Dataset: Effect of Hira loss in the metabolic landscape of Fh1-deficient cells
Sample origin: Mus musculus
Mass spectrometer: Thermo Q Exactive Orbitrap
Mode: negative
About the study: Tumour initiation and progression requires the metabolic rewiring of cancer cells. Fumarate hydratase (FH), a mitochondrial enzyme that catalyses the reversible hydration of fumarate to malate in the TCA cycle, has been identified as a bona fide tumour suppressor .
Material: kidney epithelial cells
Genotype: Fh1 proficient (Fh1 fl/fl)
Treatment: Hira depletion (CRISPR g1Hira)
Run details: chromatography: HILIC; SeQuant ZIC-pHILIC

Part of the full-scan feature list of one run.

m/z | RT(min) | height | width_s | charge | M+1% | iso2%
832.572 | 1.35 | 1.9e5 | 15 | - | - | -
238.073 | 1.35 | 1.8e5 | 9 | - | - | -
88.063 | 1.35 | 1.6e5 | 15 | - | - | -
323.130 | 1.35 | 1.5e5 | 5 | - | - | -
788.511 | 1.35 | 1.4e5 | 13 | - | - | -
277.218 | 1.35 | 1.4e5 | 9 | - | - | -
199.134 | 1.35 | 1.3e5 | 18 | - | - | -
864.541 | 1.35 | 1.1e5 | 12 | - | - | -
698.559 | 1.35 | 1.1e5 | 7 | - | - | -
451.152 | 1.35 | 1.0e5 | 15 | - | - | -
838.524 | 1.35 | 9.2e4 | 7 | - | - | -
227.202 | 1.37 | 1.1e6 | 8 | 1 | 17 | -
764.510 | 1.37 | 1.1e6 | 14 | 1 | 51 | -
868.573 | 1.37 | 9.3e5 | 15 | 1 | 50 | -
404.151 | 1.37 | 8.6e5 | 12 | 1 | 29 | -
277.145 | 1.37 | 8.0e5 | 8 | 1 | 18 | -
209.086 | 1.37 | 7.9e5 | 6 | - | - | -
280.953 | 1.37 | 6.0e5 | 7 | - | - | -
211.134 | 1.37 | 6.0e5 | 12 | - | - | -
271.229 | 1.37 | 5.4e5 | 8 | - | - | -
279.160 | 1.37 | 5.2e5 | 6 | - | - | -
297.244 | 1.37 | 4.4e5 | 9 | - | - | -
241.218 | 1.37 | 4.2e5 | 9 | - | - | -
299.260 | 1.37 | 3.8e5 | 9 | - | - | -
379.156 | 1.37 | 3.5e5 | 7 | - | - | -
750.546 | 1.37 | 3.1e5 | 12 | 1 | 45 | -
312.077 | 1.37 | 2.7e5 | 6 | - | - | -
724.530 | 1.37 | 2.3e5 | 13 | 1 | 37 | -
814.526 | 1.37 | 2.3e5 | 13 | 1 | 48 | -
830.593 | 1.37 | 2.1e5 | 17 | - | - | -
344.245 | 1.37 | 2.1e5 | 9 | - | - | -
379.217 | 1.37 | 2.1e5 | 7 | - | - | -
313.239 | 1.37 | 1.7e5 | 12 | - | - | -
483.274 | 1.37 | 1.6e5 | 7 | - | - | -
507.274 | 1.37 | 1.5e5 | 10 | - | - | -
267.234 | 1.37 | 1.5e5 | 8 | - | - | -
671.468 | 1.37 | 1.4e5 | 16 | - | - | -
176.844 | 1.37 | 1.3e5 | 28 | - | - | -
739.513 | 1.37 | 1.2e5 | 16 | - | - | -
90.954 | 1.37 | 1.2e5 | 16 | - | - | -
309.173 | 1.39 | 1.1e6 | 12 | 1 | 17 | -
844.572 | 1.39 | 8.9e5 | 17 | 1 | 48 | -
804.577 | 1.39 | 4.2e5 | 18 | 1 | 57 | -
239.130 | 1.39 | 3.5e5 | 9 | - | - | -
327.146 | 1.39 | 3.3e5 | 6 | - | - | -
248.081 | 1.39 | 3.3e5 | 10 | - | - | -
269.213 | 1.39 | 2.9e5 | 7 | - | - | -
389.328 | 1.39 | 2.8e5 | 13 | - | - | -
854.593 | 1.39 | 2.5e5 | 16 | 1 | 50 | -
323.151 | 1.39 | 2.2e5 | 8 | - | - | -
256.192 | 1.39 | 2.2e5 | 7 | - | - | -
363.161 | 1.39 | 2.2e5 | 8 | - | - | -
291.161 | 1.39 | 2.1e5 | 8 | - | - | -
869.535 | 1.39 | 2.0e5 | 9 | - | - | -
315.255 | 1.39 | 1.9e5 | 8 | - | - | -
195.139 | 1.39 | 1.9e5 | 6 | - | - | -
247.171 | 1.39 | 1.7e5 | 10 | - | - | -
125.900 | 1.39 | 1.6e5 | 15 | - | - | -
645.452 | 1.39 | 1.5e5 | 14 | - | - | -
307.265 | 1.39 | 1.4e5 | 9 | - | - | -
258.154 | 1.39 | 1.4e5 | 6 | - | - | -
295.156 | 1.39 | 1.4e5 | 6 | - | - | -
225.187 | 1.39 | 1.4e5 | 7 | - | - | -
417.360 | 1.39 | 1.3e5 | 7 | - | - | -
688.493 | 1.39 | 1.3e5 | 13 | - | - | -
231.176 | 1.39 | 1.3e5 | 7 | - | - | -
311.224 | 1.39 | 1.2e5 | 9 | - | - | -
807.597 | 1.39 | 1.2e5 | 16 | - | - | -
373.145 | 1.39 | 1.2e5 | 15 | - | - | -
180.841 | 1.39 | 1.0e5 | 15 | - | - | -
621.306 | 1.41 | 6.3e5 | 10 | 1 | 38 | -
349.145 | 1.41 | 6.0e5 | 9 | 1 | 27 | -
778.562 | 1.41 | 5.7e5 | 17 | 1 | 42 | -
421.242 | 1.41 | 5.1e5 | 10 | 1 | 27 | -
766.525 | 1.41 | 4.8e5 | 14 | 1 | 45 | -
341.307 | 1.41 | 4.6e5 | 15 | 1 | 20 | -
761.548 | 1.41 | 4.6e5 | 14 | 1 | 44 | -
244.138 | 1.41 | 4.0e5 | 7 | - | - | -
295.134 | 1.41 | 3.4e5 | 6 | - | - | -
221.155 | 1.41 | 3.4e5 | 10 | - | - | -
599.323 | 1.41 | 3.3e5 | 9 | 1 | 29 | -
357.150 | 1.41 | 3.3e5 | 9 | - | - | -
271.120 | 1.41 | 3.2e5 | 7 | - | - | -
195.070 | 1.41 | 3.1e5 | 6 | - | - | -
522.285 | 1.41 | 2.9e5 | 8 | - | - | -
341.161 | 1.41 | 2.9e5 | 6 | - | - | -
871.592 | 1.41 | 2.8e5 | 17 | 1 | 49 | -
806.557 | 1.41 | 2.6e5 | 16 | - | - | -
828.577 | 1.41 | 2.6e5 | 17 | 1 | 62 | -
619.291 | 1.41 | 2.5e5 | 7 | - | - | -
236.106 | 1.41 | 2.2e5 | 7 | - | - | -
329.234 | 1.41 | 2.1e5 | 9 | - | - | -
402.136 | 1.41 | 2.0e5 | 12 | - | - | -
223.134 | 1.41 | 1.9e5 | 21 | - | - | -
804.541 | 1.41 | 1.5e5 | 17 | - | - | -
415.344 | 1.41 | 1.5e5 | 9 | - | - | -
779.528 | 1.41 | 1.3e5 | 7 | - | - | -
327.181 | 1.41 | 1.3e5 | 12 | - | - | -
524.301 | 1.41 | 1.3e5 | 8 | - | - | -
339.255 | 1.41 | 1.2e5 | 7 | - | - | -
853.581 | 1.41 | 1.1e5 | 15 | - | - | -
528.275 | 1.41 | 1.1e5 | 6 | - | - | -
311.151 | 1.41 | 1.0e5 | 8 | - | - | -
271.156 | 1.41 | 9.0e4 | 10 | - | - | -
763.562 | 1.43 | 7.0e5 | 15 | 1 | 45 | 15
315.291 | 1.43 | 5.0e5 | 13 | 1 | 21 | -
597.307 | 1.43 | 4.7e5 | 9 | 1 | 28 | -
411.240 | 1.43 | 3.8e5 | 9 | 1 | 33 | -
98.813 | 1.43 | 3.4e5 | 10 | - | - | -
776.546 | 1.43 | 3.2e5 | 16 | 1 | 52 | -
261.135 | 1.43 | 2.9e5 | 7 | - | - | -
427.235 | 1.43 | 2.1e5 | 8 | - | - | -
255.124 | 1.43 | 1.9e5 | 13 | - | - | -
325.157 | 1.43 | 1.9e5 | 20 | - | - | -
420.245 | 1.43 | 1.6e5 | 8 | - | - | -
273.135 | 1.43 | 1.6e5 | 14 | - | - | -
207.139 | 1.43 | 1.5e5 | 9 | - | - | -
343.322 | 1.43 | 1.4e5 | 14 | - | - | -
477.169 | 1.43 | 1.3e5 | 10 | - | - | -
97.041 | 1.43 | 1.3e5 | 14 | - | - | -
235.134 | 1.43 | 1.3e5 | 8 | - | - | -
529.130 | 1.43 | 1.3e5 | 12 | - | - | -
217.145 | 1.43 | 1.1e5 | 6 | - | - | -
285.208 | 1.43 | 1.0e5 | 12 | - | - | -
735.531 | 1.43 | 1.0e5 | 8 | - | - | -
100.041 | 1.43 | 9.2e4 | 9 | - | - | -
253.145 | 1.45 | 9.8e5 | 6 | - | - | -
135.067 | 1.45 | 4.1e5 | 9 | - | - | -
239.060 | 1.45 | 3.2e5 | 20 | - | - | -
209.095 | 1.45 | 3.0e5 | 5 | - | - | -
464.316 | 1.45 | 2.1e5 | 10 | - | - | -
409.224 | 1.45 | 2.1e5 | 10 | - | - | -
224.057 | 1.45 | 2.0e5 | 7 | - | - | -
209.155 | 1.45 | 1.9e5 | 6 | - | - | -
285.135 | 1.45 | 1.9e5 | 10 | - | - | -
374.141 | 1.45 | 1.9e5 | 12 | - | - | -
799.484 | 1.45 | 1.8e5 | 7 | - | - | -
372.161 | 1.45 | 1.8e5 | 15 | - | - | -
351.125 | 1.45 | 1.7e5 | 5 | - | - | -
298.073 | 1.45 | 1.4e5 | 10 | - | - | -
299.027 | 1.45 | 1.2e5 | 5 | - | - | -
213.150 | 1.45 | 9.1e4 | 7 | - | - | -
343.171 | 1.46 | 1.0e6 | 15 | 1 | 28 | -
429.081 | 1.46 | 9.5e5 | 10 | 1 | 23 | -
381.204 | 1.46 | 9.1e5 | 20 | 1 | 21 | -
500.280 | 1.46 | 3.3e5 | 9 | - | - | -
478.295 | 1.46 | 3.0e5 | 9 | - | - | -
524.280 | 1.46 | 2.9e5 | 9 | - | - | -
474.236 | 1.46 | 2.6e5 | 8 | - | - | -
498.291 | 1.46 | 2.4e5 | 7 | - | - | -
181.054 | 1.46 | 1.7e5 | 6 | - | - | -
475.171 | 1.46 | 1.6e5 | 9 | - | - | -
359.166 | 1.46 | 1.3e5 | 13 | - | - | -
215.039 | 1.46 | 1.3e5 | 6 | - | - | -
569.275 | 1.46 | 1.3e5 | 6 | - | - | -
526.296 | 1.46 | 1.3e5 | 7 | - | - | -
462.300 | 1.46 | 1.3e5 | 5 | - | - | -
178.844 | 1.46 | 1.1e5 | 15 | - | - | -
132.868 | 1.46 | 1.1e5 | 23 | - | - | -
571.290 | 1.46 | 1.0e5 | 5 | - | - | -
169.124 | 1.46 | 8.7e4 | 12 | - | - | -
282.099 | 1.48 | 1.0e6 | 15 | - | - | -
584.359 | 1.48 | 7.0e5 | 9 | 1 | 27 | -
582.343 | 1.48 | 6.2e5 | 9 | 1 | 34 | -
480.311 | 1.48 | 3.0e5 | 10 | - | - | -
249.033 | 1.48 | 2.8e5 | 6 | - | - | -
300.088 | 1.48 | 2.6e5 | 12 | - | - | -
262.145 | 1.48 | 1.6e5 | 21 | - | - | -
125.900 | 1.48 | 1.5e5 | 10 | - | - | -
261.114 | 1.48 | 1.5e5 | 8 | - | - | -
409.237 | 1.48 | 1.4e5 | 7 | - | - | -
284.094 | 1.48 | 1.2e5 | 8 | - | - | -
807.560 | 1.48 | 1.1e5 | 16 | - | - | -
450.264 | 1.48 | 1.0e5 | 6 | - | - | -
258.114 | 1.48 | 9.0e4 | 7 | - | - | -
205.160 | 1.50 | 9.4e5 | 14 | 1 | 16 | -
452.280 | 1.50 | 1.5e5 | 7 | - | - | -
317.140 | 1.50 | 1.3e5 | 22 | - | - | -
329.161 | 1.50 | 1.2e5 | 9 | - | - | -
438.300 | 1.50 | 1.1e5 | 5 | - | - | -
165.041 | 1.52 | 1.1e6 | 9 | - | - | -
328.156 | 1.52 | 3.2e5 | 22 | - | - | -
436.284 | 1.52 | 2.9e5 | 9 | - | - | -
402.178 | 1.52 | 2.8e5 | 8 | - | - | -
342.135 | 1.52 | 2.6e5 | 22 | - | - | -
307.167 | 1.52 | 2.5e5 | 15 | - | - | -
554.311 | 1.52 | 2.1e5 | 7 | - | - | -
375.160 | 1.52 | 1.8e5 | 10 | - | - | -
195.103 | 1.52 | 1.7e5 | 6 | - | - | -
201.023 | 1.52 | 1.7e5 | 7 | - | - | -
257.140 | 1.52 | 1.6e5 | 14 | - | - | -
369.313 | 1.52 | 1.2e5 | 5 | - | - | -
251.129 | 1.52 | 1.1e5 | 12 | - | - | -
166.041 | 1.52 | 1.0e5 | 7 | - | - | -
542.348 | 1.52 | 1.0e5 | 6 | - | - | -
243.172 | 1.54 | 9.4e5 | 5 | - | - | -
239.093 | 1.54 | 9.4e5 | 8 | - | - | -
285.127 | 1.54 | 9.2e5 | 6 | - | - | -
341.282 | 1.54 | 5.8e5 | 5 | - | - | -
221.119 | 1.54 | 5.5e5 | 7 | - | - | -
